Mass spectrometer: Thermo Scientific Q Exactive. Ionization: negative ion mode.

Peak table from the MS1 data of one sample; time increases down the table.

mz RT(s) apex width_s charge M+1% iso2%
114.936 65 2.0e5 1 - - -
100.946 66 8.6e5 1 - - -
219.176 66 7.0e5 1 - - -
116.973 66 3.8e5 1 - - -
132.868 66 3.6e5 1 - - -
169.834 66 2.8e5 1 - - -
92.928 66 2.6e5 1 - - -
167.837 66 2.3e5 2 - - -
114.936 75 2.4e5 36 - - -
115.007 77 2.1e5 4 - - -
179.038 80 6.3e5 10 - - -
115.007 81 2.3e5 11 - - -
179.038 90 5.7e5 14 - - -
115.007 94 2.4e5 38 - - -
119.017 98 6.3e5 41 - - -
194.906 99 4.3e5 48 - - -
235.954 107 1.8e5 43 - - -
273.128 112 3.2e5 11 2 32 -
498.931 112 2.0e5 11 - - -
298.943 112 4.8e5 12 - - -
649.126 113 1.3e6 13 1 38 -
100.946 113 1.0e6 11 - - -
259.065 114 2.1e5 13 1 15 -
489.278 114 8.2e5 13 1 29 -
305.049 114 3.0e5 12 - - -
321.044 114 2.3e5 12 1 17 -
433.141 114 1.8e5 12 1 29 -
243.032 114 4.1e5 15 1 12 -
217.977 115 2.1e5 14 - - -
309.175 117 4.4e5 11 - - -
293.180 117 6.1e5 11 1 16 -
535.284 117 2.2e5 10 - - -
327.181 117 4.6e5 10 1 22 -
421.227 117 3.2e5 13 - - -
212.003 117 1.9e5 12 - - -
240.914 118 1.4e6 15 - - -
353.201 118 2.3e5 11 1 20 -
172.991 118 1.3e6 13 - - -
239.998 118 3.1e5 16 - - -
369.136 118 2.0e5 12 - - -
